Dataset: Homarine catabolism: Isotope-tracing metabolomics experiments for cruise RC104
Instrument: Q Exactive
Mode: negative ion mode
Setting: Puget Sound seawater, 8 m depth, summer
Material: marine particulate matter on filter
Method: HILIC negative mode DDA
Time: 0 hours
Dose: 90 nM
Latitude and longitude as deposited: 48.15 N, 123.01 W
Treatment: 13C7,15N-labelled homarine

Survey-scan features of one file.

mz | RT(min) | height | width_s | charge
68.0129 | 1.09 | 5.6e4 | 12 | -
211.7864 | 1.09 | 1.4e4 | 56 | -
61.0003 | 1.11 | 7.6e4 | 5 | -
204.9124 | 1.11 | 3.9e4 | 78 | -
96.0078 | 1.11 | 2.0e4 | 23 | -
69.0081 | 1.11 | 2.0e4 | 13 | -
138.9093 | 1.11 | 1.3e4 | 89 | -
212.1231 | 1.11 | 1.3e4 | 33 | -
84.0442 | 1.11 | 1.3e4 | 22 | -
94.9125 | 1.15 | 1.3e4 | 34 | -
228.9314 | 1.17 | 9.0e4 | 77 | -
294.9032 | 1.17 | 4.1e4 | 62 | -
244.9054 | 1.17 | 3.0e4 | 60 | -
188.0920 | 1.17 | 1.5e4 | 62 | -
61.9912 | 1.17 | 1.1e4 | 8 | -
265.1571 | 1.19 | 1.5e4 | 14 | -
147.0189 | 1.19 | 1.3e4 | 25 | -
62.9992 | 1.19 | 1.2e4 | 10 | -
272.0184 | 1.21 | 1.9e4 | 42 | -
164.0343 | 1.21 | 1.6e4 | 25 | -
160.0142 | 1.21 | 1.3e4 | 11 | -
80.0104 | 1.24 | 7.7e4 | 231 | -
334.8959 | 1.24 | 2.8e4 | 46 | -
138.9404 | 1.24 | 1.4e4 | 65 | -
474.2850 | 1.24 | 1.1e4 | 11 | -
121.0282 | 1.26 | 2.1e4 | 13 | -
310.8774 | 1.26 | 2.1e4 | 63 | -
158.9553 | 1.26 | 1.3e4 | 18 | -
400.8674 | 1.28 | 2.2e4 | 44 | -
228.0694 | 1.28 | 1.5e4 | 56 | -
212.0940 | 1.30 | 8.5e4 | 16 | -
117.9274 | 1.30 | 3.7e4 | 20 | -
297.1526 | 1.30 | 2.8e4 | 20 | -
61.1150 | 1.32 | 8.6e4 | 17 | -
211.2788 | 1.32 | 5.6e4 | 23 | -
265.1476 | 1.32 | 1.7e4 | 20 | -
61.0027 | 1.32 | 1.5e4 | 39 | -
212.0257 | 1.34 | 1.6e4 | 36 | -
268.9828 | 1.34 | 1.5e4 | 16 | -
279.1269 | 1.34 | 1.3e4 | 12 | -
351.0444 | 1.36 | 8.0e4 | 15 | -
61.0168 | 1.36 | 7.7e4 | 8 | -
301.0477 | 1.36 | 6.6e4 | 11 | -
154.0863 | 1.36 | 4.8e4 | 32 | -
212.0181 | 1.36 | 3.5e4 | 17 | -
365.0600 | 1.36 | 3.4e4 | 15 | -
315.0635 | 1.36 | 2.8e4 | 16 | -
121.0281 | 1.36 | 2.0e4 | 11 | -
287.0321 | 1.39 | 2.9e4 | 9 | -
362.9693 | 1.39 | 1.7e4 | 18 | -
294.1789 | 1.39 | 1.7e4 | 71 | -
107.0367 | 1.39 | 1.4e4 | 43 | -
417.0221 | 1.39 | 1.3e4 | 11 | -
312.9724 | 1.39 | 1.2e4 | 9 | -
161.0459 | 1.39 | 1.2e4 | 15 | -
84.0190 | 1.39 | 1.2e4 | 41 | -
225.0886 | 1.39 | 1.2e4 | 8 | -
200.0933 | 1.39 | 1.1e4 | 12 | -
171.0667 | 1.41 | 4.4e4 | 21 | -
353.0095 | 1.41 | 1.4e4 | 13 | -
222.1573 | 1.41 | 1.2e4 | 12 | -
174.0776 | 1.41 | 1.2e4 | 12 | -
108.0384 | 1.41 | 1.1e4 | 8 | -
122.0710 | 1.41 | 1.1e4 | 11 | -
95.9788 | 1.43 | 5.6e4 | 11 | -
237.0350 | 1.43 | 4.7e4 | 13 | -
209.0848 | 1.43 | 2.0e4 | 21 | -
168.9884 | 1.43 | 1.7e4 | 13 | -
101.0343 | 1.43 | 1.4e4 | 12 | -
195.0688 | 1.46 | 4.3e4 | 10 | -
236.0956 | 1.46 | 2.2e4 | 14 | -
212.2379 | 1.46 | 1.4e4 | 9 | -
401.0873 | 1.48 | 2.3e4 | 14 | -
289.1807 | 1.48 | 1.7e4 | 20 | -
132.0192 | 1.48 | 1.3e4 | 32 | -
160.0619 | 1.48 | 1.2e4 | 13 | -
61.0169 | 1.50 | 8.5e4 | 5 | -
276.0333 | 1.50 | 3.4e4 | 13 | -
61.0012 | 1.50 | 2.1e4 | 9 | -
199.1695 | 1.52 | 6.7e4 | 21 | -
185.1539 | 1.52 | 2.2e4 | 16 | -
162.9814 | 1.52 | 2.0e4 | 21 | -
203.0133 | 1.52 | 1.3e4 | 13 | -
267.1236 | 1.54 | 2.8e4 | 27 | -
207.0658 | 1.54 | 1.4e4 | 23 | -
449.2025 | 1.56 | 4.9e4 | 13 | -
263.1650 | 1.56 | 2.6e4 | 10 | -
212.3618 | 1.56 | 1.3e4 | 32 | -
211.0663 | 1.56 | 1.3e4 | 14 | -
139.0165 | 1.56 | 1.3e4 | 13 | -
61.0205 | 1.56 | 1.2e4 | 16 | -
249.0319 | 1.58 | 5.4e4 | 13 | 1
209.0943 | 1.58 | 4.1e4 | 13 | -
187.1331 | 1.58 | 1.6e4 | 23 | -
211.2792 | 1.61 | 4.6e4 | 21 | -
225.1125 | 1.61 | 2.5e4 | 15 | -
323.2224 | 1.61 | 2.3e4 | 11 | -
167.0373 | 1.61 | 2.3e4 | 15 | -
349.2016 | 1.61 | 2.0e4 | 28 | -
101.9796 | 1.61 | 1.1e4 | 19 | -
165.0399 | 1.63 | 6.7e4 | 24 | -
131.0351 | 1.63 | 6.6e4 | 15 | -
221.0814 | 1.63 | 2.1e4 | 25 | -
119.0238 | 1.63 | 2.0e4 | 16 | -
288.9973 | 1.63 | 1.9e4 | 27 | -
365.1964 | 1.63 | 1.9e4 | 31 | -
127.0501 | 1.63 | 1.6e4 | 65 | -
96.9611 | 1.63 | 1.5e4 | 11 | -
164.0455 | 1.63 | 1.2e4 | 14 | -
199.0969 | 1.65 | 3.1e4 | 28 | -
333.2069 | 1.65 | 2.2e4 | 17 | -
177.0912 | 1.65 | 2.0e4 | 24 | -
61.0046 | 1.65 | 1.9e4 | 59 | -
225.0068 | 1.65 | 1.9e4 | 35 | -
305.1754 | 1.65 | 1.7e4 | 24 | -
199.0427 | 1.65 | 1.6e4 | 16 | -
277.1443 | 1.65 | 1.6e4 | 40 | -
199.1332 | 1.65 | 1.4e4 | 22 | -
61.1150 | 1.67 | 8.6e4 | 14 | -
173.1174 | 1.67 | 4.4e4 | 28 | -
212.0168 | 1.67 | 4.1e4 | 14 | -
241.0713 | 1.67 | 2.2e4 | 27 | -
160.9534 | 1.67 | 1.6e4 | 9 | -
347.1860 | 1.67 | 1.5e4 | 27 | -
227.0557 | 1.67 | 1.5e4 | 11 | -
253.1440 | 1.67 | 1.4e4 | 36 | -
61.0040 | 1.67 | 1.4e4 | 22 | -
201.1124 | 1.70 | 3.4e4 | 16 | -
245.0663 | 1.70 | 2.9e4 | 20 | -
279.1599 | 1.70 | 1.9e4 | 20 | -
433.1709 | 1.70 | 1.8e4 | 28 | -
99.0438 | 1.70 | 1.8e4 | 32 | -
173.0046 | 1.70 | 1.7e4 | 19 | -
107.0367 | 1.70 | 1.3e4 | 13 | -
505.2285 | 1.70 | 1.3e4 | 18 | -
147.0665 | 1.72 | 4.0e4 | 14 | -
61.0157 | 1.72 | 3.8e4 | 10 | -
179.0340 | 1.72 | 3.3e4 | 12 | -
173.0221 | 1.72 | 2.4e4 | 7 | -
334.8958 | 1.72 | 1.6e4 | 31 | -
236.1243 | 1.72 | 1.5e4 | 36 | -
363.1810 | 1.72 | 1.3e4 | 19 | -
95.0489 | 1.72 | 1.3e4 | 26 | -
253.1078 | 1.72 | 1.3e4 | 11 | -
319.1395 | 1.74 | 8.7e4 | 14 | 1
136.0505 | 1.74 | 6.3e4 | 36 | -
133.0508 | 1.74 | 4.9e4 | 19 | -
138.0661 | 1.74 | 4.3e4 | 14 | -
181.0497 | 1.74 | 1.6e4 | 27 | -
95.0601 | 1.74 | 1.3e4 | 16 | -
104.0241 | 1.74 | 1.3e4 | 6 | -
321.1705 | 1.74 | 1.2e4 | 21 | -
139.0390 | 1.74 | 1.2e4 | 15 | -
502.3243 | 1.74 | 1.1e4 | 12 | -
118.0398 | 1.77 | 5.8e4 | 18 | -
163.0616 | 1.77 | 3.9e4 | 16 | -
439.3285 | 1.77 | 1.9e4 | 27 | -
213.0221 | 1.77 | 1.8e4 | 19 | -
427.0911 | 1.77 | 1.3e4 | 12 | -
147.0835 | 1.79 | 4.8e4 | 5 | -
351.2173 | 1.79 | 3.9e4 | 23 | -
198.0779 | 1.79 | 1.3e4 | 15 | -
375.1655 | 1.79 | 1.3e4 | 12 | -
71.0125 | 1.79 | 1.2e4 | 21 | -
133.0396 | 1.79 | 1.2e4 | 14 | -
118.9257 | 1.79 | 1.2e4 | 8 | -
153.0216 | 1.81 | 7.3e4 | 20 | -
202.0932 | 1.81 | 2.3e4 | 15 | -
197.0810 | 1.83 | 8.5e4 | 31 | -
153.0911 | 1.83 | 2.2e4 | 21 | -
211.2770 | 1.83 | 2.1e4 | 15 | -
125.8991 | 1.83 | 2.0e4 | 82 | -
505.1922 | 1.83 | 1.5e4 | 18 | -
223.1335 | 1.83 | 1.4e4 | 13 | -
95.9154 | 1.85 | 2.7e4 | 27 | -
389.2402 | 1.85 | 2.5e4 | 16 | -
159.0064 | 1.85 | 2.4e4 | 11 | -
63.9912 | 1.85 | 1.7e4 | 11 | -
410.2061 | 1.85 | 1.3e4 | 13 | -
326.2446 | 1.88 | 6.1e4 | 22 | 1
329.1239 | 1.88 | 2.1e4 | 25 | -
225.0761 | 1.88 | 1.9e4 | 40 | -
440.3125 | 1.88 | 1.7e4 | 21 | -
127.0388 | 1.88 | 1.6e4 | 27 | -
201.1489 | 1.88 | 1.5e4 | 11 | -
209.1176 | 1.88 | 1.3e4 | 11 | -
212.0319 | 1.88 | 1.1e4 | 9 | -
61.0360 | 1.90 | 3.7e4 | 20 | -
121.0283 | 1.90 | 2.7e4 | 32 | -
243.1709 | 1.90 | 2.4e4 | 17 | -
111.0438 | 1.90 | 2.1e4 | 39 | -
89.0415 | 1.90 | 1.6e4 | 22 | -
152.0342 | 1.90 | 1.3e4 | 26 | -
61.0094 | 1.90 | 1.2e4 | 23 | -
215.9588 | 1.92 | 2.8e4 | 27 | -
323.1861 | 1.92 | 1.7e4 | 17 | -
333.1189 | 1.92 | 1.4e4 | 21 | -
213.1126 | 1.92 | 1.4e4 | 13 | -
61.1151 | 1.94 | 8.3e4 | 7 | -
133.0508 | 1.94 | 6.9e4 | 7 | -
